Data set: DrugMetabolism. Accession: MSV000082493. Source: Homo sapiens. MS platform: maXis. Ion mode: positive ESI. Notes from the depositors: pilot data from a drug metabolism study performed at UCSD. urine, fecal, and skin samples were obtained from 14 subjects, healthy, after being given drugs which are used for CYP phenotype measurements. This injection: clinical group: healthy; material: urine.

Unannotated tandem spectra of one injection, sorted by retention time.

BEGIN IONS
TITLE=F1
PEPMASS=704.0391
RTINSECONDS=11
83.0152 1
190.9881 1
214.9159 1
232.9293 1
234.0108 2
250.9337 2
254.9351 1
261.0129 2
264.0134 2
319.0018 1
328.8740 1
332.0080 2
335.0065 1
426.9125 1
436.8740 2
497.9926 2
500.0063 1
582.0156 2
586.7763 1
589.4609 2
602.0220 2
603.0220 2
612.2604 2
621.8611 2
622.8046 2
624.8387 2
644.0104 100
644.3008 1
645.0076 14
645.0896 1
646.0160 3
653.2438 1
654.2653 1
680.7579 1
685.9803 3
701.2844 2
END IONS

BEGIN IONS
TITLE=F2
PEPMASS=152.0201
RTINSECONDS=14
76.0704 100
77.0731 3
88.0329 3
90.9710 3
128.0227 3
152.0196 11
END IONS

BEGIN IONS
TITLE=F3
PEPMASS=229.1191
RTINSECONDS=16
76.0322 3
115.0594 14
117.0870 3
121.0977 4
127.0451 4
132.0634 13
144.1045 3
153.0253 6
155.0347 5
166.1053 14
169.0113 3
182.1248 3
186.1078 4
214.0360 3
229.1188 100
END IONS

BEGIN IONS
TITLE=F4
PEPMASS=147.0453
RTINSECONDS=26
86.0546 100
87.0400 47
87.0613 7
104.0643 10
119.0122 18
128.0679 6
130.0845 7
136.9445 8
137.0230 8
147.0424 22
END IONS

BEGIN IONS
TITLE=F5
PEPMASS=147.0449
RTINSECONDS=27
86.0552 100
87.0419 11
87.0583 8
100.9941 5
104.0271 6
104.0660 9
106.9498 6
111.0036 5
119.0119 18
128.0668 8
129.0140 3
129.0692 7
137.0268 5
147.0454 37
END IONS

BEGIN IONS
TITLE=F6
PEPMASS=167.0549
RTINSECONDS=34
83.0460 6
84.9553 26
89.0522 5
99.0397 6
105.0282 4
124.0483 10
136.0735 4
150.0244 3
152.0694 5
167.0540 100
END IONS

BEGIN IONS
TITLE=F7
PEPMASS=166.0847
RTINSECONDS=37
84.9523 3
102.9674 2
107.0528 3
115.9638 2
120.0775 100
121.0822 3
131.0523 4
132.0474 3
136.9521 3
149.0559 4
166.0840 39
END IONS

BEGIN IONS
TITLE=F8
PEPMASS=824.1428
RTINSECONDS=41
146.0530 5
160.0704 5
169.0420 5
174.0842 11
186.0915 20
187.0944 10
203.0619 6
203.1180 100
204.1238 16
356.9565 5
420.7758 6
429.1077 6
446.7510 6
456.7826 5
476.7931 5
489.0011 4
508.6995 5
526.7806 6
544.6638 4
644.0081 7
746.7217 6
764.7828 7
786.7861 5
797.9263 4
819.5546 5
END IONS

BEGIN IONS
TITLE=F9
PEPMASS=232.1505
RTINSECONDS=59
85.0181 9
106.9708 9
143.0097 12
173.0791 100
179.9928 11
188.9660 10
190.0966 12
197.0116 12
209.0625 8
END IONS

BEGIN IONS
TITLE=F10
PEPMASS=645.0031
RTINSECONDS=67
148.0396 16
307.1599 13
333.1510 15
337.1047 18
387.8997 22
424.0537 18
461.8047 22
461.8624 14
466.0907 18
469.0461 18
485.7569 17
489.4081 24
512.8191 22
536.8284 18
545.0082 12
562.8318 15
609.0494 13
641.9883 15
645.0083 100
END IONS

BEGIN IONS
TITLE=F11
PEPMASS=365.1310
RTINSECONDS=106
188.0936 44
189.0288 97
201.8900 89
263.9669 81
264.8887 44
294.8745 61
304.0042 61
323.0135 61
326.3678 97
343.2306 50
347.2968 58
363.3175 100
END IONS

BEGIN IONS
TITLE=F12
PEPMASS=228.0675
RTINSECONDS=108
86.0563 3
137.0757 3
144.9914 3
150.0525 17
163.0627 5
167.0684 4
180.0623 3
181.0528 5
181.0766 4
181.9474 3
186.9562 2
198.0812 4
199.9583 3
216.9744 4
219.0277 5
228.0665 100
END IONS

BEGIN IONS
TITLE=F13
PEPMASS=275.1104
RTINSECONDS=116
214.9632 6
216.9603 5
217.1083 6
227.0586 5
248.9641 5
270.9261 10
275.1094 100
END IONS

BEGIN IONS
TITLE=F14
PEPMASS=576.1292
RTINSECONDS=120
160.9882 2
174.0299 2
174.9756 1
180.0629 10
181.0974 2
192.0317 5
193.0364 2
210.0422 4
215.0248 2
218.0132 8
228.0632 3
236.0262 8
237.0264 3
254.0313 18
272.0478 4
273.0566 2
277.0487 1
310.1038 2
311.0530 1
326.0561 2
327.1022 10
345.1122 7
353.0831 4
354.0934 2
358.0554 3
371.0922 4
397.0692 47
398.0795 8
399.0709 1
415.0806 100
416.0852 25
417.0860 3
418.0857 1
419.0535 2
438.0888 2
510.0489 3
END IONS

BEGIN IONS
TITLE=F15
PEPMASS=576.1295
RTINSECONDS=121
105.0266 2
174.0202 2
180.0614 4
181.0692 2
192.0338 5
210.0383 1
218.0118 4
218.0832 1
219.0145 1
224.0309 1
228.0634 2
236.0215 10
236.9654 1
254.0314 15
255.0387 4
272.0431 3
309.0897 2
327.1043 4
328.1047 3
345.1114 4
346.1152 2
353.0786 3
371.0952 3
383.0793 2
397.0695 43
397.4691 2
398.0768 6
399.0717 3
415.0817 100
416.0857 17
417.0892 5
419.0836 2
433.0865 3
434.0907 1
438.1034 4
528.0377 1
END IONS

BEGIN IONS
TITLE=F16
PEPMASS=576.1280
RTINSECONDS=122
105.0284 7
163.0026 3
174.0189 7
174.9240 2
175.0244 2
177.0164 2
180.0600 11
181.0619 2
192.0318 16
202.0527 2
210.0429 7
218.0142 5
228.0525 3
236.0220 12
254.0353 24
255.0425 2
272.0466 5
327.1076 6
328.1023 2
345.1108 5
347.1105 2
349.0026 2
353.0854 4
371.0847 5
397.0709 59
398.0706 10
399.0752 3
401.0667 3
412.9762 2
414.1630 2
415.0794 100
416.0822 20
417.0841 7
419.0765 4
453.0244 3
483.3641 2
END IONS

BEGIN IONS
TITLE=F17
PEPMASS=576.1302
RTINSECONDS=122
105.0306 8
149.0547 2
180.0662 15
181.0631 2
210.0460 3
218.0132 3
236.0240 6
253.9294 3
254.0337 11
255.0355 5
259.0122 2
309.0920 2
327.0972 3
328.1027 4
340.0627 2
345.1122 3
358.0521 4
371.0918 7
394.0718 3
397.0234 2
397.0708 45
397.1192 3
397.4275 3
398.0794 11
399.0757 3
400.0688 3
407.7245 3
415.0827 100
416.0831 25
417.0771 8
418.9731 3
427.6889 3
433.0957 5
438.0982 3
533.5498 3
544.2768 3
END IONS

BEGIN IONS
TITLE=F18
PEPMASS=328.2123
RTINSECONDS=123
85.0222 5
105.0316 6
106.0476 6
121.1130 9
149.0916 8
168.1142 6
186.0755 6
193.0262 7
193.0682 4
197.1262 12
213.1576 6
225.0976 6
251.1112 6
253.1323 9
269.1431 5
274.0335 6
282.0357 7
284.0230 6
293.2529 6
304.0099 5
309.0552 4
310.0166 5
314.0901 6
328.2134 100
END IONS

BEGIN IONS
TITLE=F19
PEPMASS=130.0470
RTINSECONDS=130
84.0388 70
85.0441 2
102.0532 4
119.0149 3
130.0463 100
END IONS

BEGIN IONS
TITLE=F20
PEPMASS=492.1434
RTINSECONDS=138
135.0517 8
137.0354 9
151.0912 7
167.0330 12
182.0602 28
183.0760 11
304.8946 6
316.1175 37
317.0977 8
343.0592 6
357.0453 5
378.9362 8
392.4760 12
397.9252 8
412.9308 7
430.4195 6
490.2995 7
490.4574 6
492.1433 100
END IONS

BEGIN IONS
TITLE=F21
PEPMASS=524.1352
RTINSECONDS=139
121.0876 5
135.0523 10
136.9433 3
150.0918 10
151.1004 9
161.0532 4
165.0626 10
168.1008 4
182.0605 16
183.0550 5
214.0508 4
275.9580 7
284.1418 10
290.9880 5
308.0141 9
313.1362 8
322.9282 4
335.9718 5
337.1389 5
344.9928 4
346.0856 9
346.1236 90
347.1275 5
348.0964 30
349.1047 6
349.1387 5
351.1030 5
388.1660 4
403.9232 6
404.8500 5
428.8653 4
462.8658 4
464.9351 6
522.0872 5
522.1545 87
524.1336 100
END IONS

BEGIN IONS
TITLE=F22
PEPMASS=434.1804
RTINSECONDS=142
107.0432 1
127.0326 1
141.0139 1
157.0611 1
167.0284 1
199.1112 23
200.1102 1
201.1126 1
213.1319 2
221.0813 1
225.1245 1
241.1316 1
257.1192 1
258.1482 15
259.1513 4
299.1748 1
315.1276 1
317.0975 1
324.9700 1
345.1010 1
349.0675 1
370.0284 1
373.1063 1
375.1565 1
380.9270 1
388.9311 1
392.0741 1
400.1297 1
400.1759 1
404.6999 1
429.3412 1
431.1386 1
434.1813 100
END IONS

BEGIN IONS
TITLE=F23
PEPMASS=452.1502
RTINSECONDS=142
121.0828 2
149.0538 1
149.0802 5
152.0865 13
153.0888 3
165.0931 7
166.0846 2
167.0788 1
182.0580 1
205.0472 1
227.1374 1
233.0843 1
242.1260 1
243.1277 1
257.1469 2
269.1483 3
271.1633 5
281.1461 2
282.1548 3
284.1325 2
285.0951 2
285.1421 40
286.1472 8
299.1590 8
300.1664 71
301.1690 9
302.1445 2
302.1889 1
331.1299 22
332.0586 2
332.1389 2
334.3403 1
409.0226 1
409.0706 1
409.1723 1
452.1506 100
END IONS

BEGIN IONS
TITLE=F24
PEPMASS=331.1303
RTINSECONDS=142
105.0683 5
123.0767 5
125.0598 6
130.0491 6
130.0644 6
136.0770 5
149.0589 44
151.0742 4
151.0949 10
163.1485 5
178.0660 6
182.0595 4
196.9460 4
198.0548 7
220.9536 6
225.1099 4
238.9297 5
241.0020 4
253.1026 4
255.0539 4
257.1516 4
258.1269 4
258.1539 4
270.1593 6
285.0903 5
295.1519 4
297.1315 4
298.1738 6
299.1737 4
308.0266 5
312.0973 5
314.1977 4
319.1062 5
329.0739 5
329.1985 4
331.1301 100
END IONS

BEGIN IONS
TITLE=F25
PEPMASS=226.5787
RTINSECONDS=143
76.0157 4
77.0182 3
89.0409 5
104.9973 2
120.0093 12
120.0769 6
121.0156 6
122.0280 7
123.0358 6
124.0297 2
146.9301 2
149.0734 2
150.0896 15
151.0815 7
151.0939 6
152.0881 11
152.9878 3
153.9970 6
154.0293 3
157.0441 3
165.0623 5
166.0299 2
166.0678 100
166.0988 4
167.0391 5
167.0684 4
168.1006 3
181.0385 18
182.0483 20
183.0473 3
183.0670 4
186.9471 2
END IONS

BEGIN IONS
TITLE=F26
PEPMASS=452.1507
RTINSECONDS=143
136.0751 3
149.0925 3
150.0819 2
152.0852 10
153.0871 3
165.0943 8
166.0850 2
166.1059 3
186.0915 2
233.0694 2
257.1364 2
258.1345 2
268.1422 2
272.1621 3
281.1554 2
282.1496 4
284.1314 2
285.1403 35
286.1412 5
290.9957 3
292.1036 2
297.0989 2
298.1555 2
299.1576 10
300.1661 60
301.1350 2
301.1703 11
302.1377 2
302.1703 2
330.9928 2
331.1261 12
332.1302 5
339.9907 2
395.6927 2
409.8791 2
452.1516 100
END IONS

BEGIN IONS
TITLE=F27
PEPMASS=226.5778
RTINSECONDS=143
76.0095 4
78.0402 4
88.0356 6
89.0414 7
118.0578 4
120.0074 11
120.0786 7
121.0174 7
122.0209 16
123.0280 10
124.0191 4
131.0085 4
136.0747 3
137.0729 9
138.0762 4
150.0881 23
152.0893 6
152.9893 11
155.9823 6
159.9656 6
163.9363 4
165.0601 11
166.0662 100
167.0672 12
168.1043 10
169.1069 6
181.0394 17
182.0453 25
182.0710 4
184.0531 8
185.9224 5
218.0422 5
END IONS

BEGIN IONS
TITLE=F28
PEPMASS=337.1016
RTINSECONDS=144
118.0617 1
130.0626 1
151.0464 1
159.0412 3
162.0520 2
164.0671 2
231.0457 1
237.0042 1
258.1873 4
259.1936 3
259.2750 1
271.0337 1
288.0681 2
320.1552 1
331.9218 1
335.0599 1
337.1042 100
END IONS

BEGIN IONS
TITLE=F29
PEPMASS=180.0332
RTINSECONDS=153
106.9858 4
107.0714 12
122.0563 32
135.0630 8
137.0187 12
139.0611 8
140.0730 8
150.0522 26
157.0485 7
163.0582 13
165.0108 42
166.0127 5
168.0656 16
174.9770 4
180.0332 100
END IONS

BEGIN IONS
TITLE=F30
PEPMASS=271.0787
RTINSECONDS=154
139.1065 6
144.1033 7
146.1098 7
156.0127 12
173.9136 6
213.1043 5
222.1076 5
225.0360 24
225.0688 10
226.0424 5
228.9497 5
259.0604 9
271.0818 100
END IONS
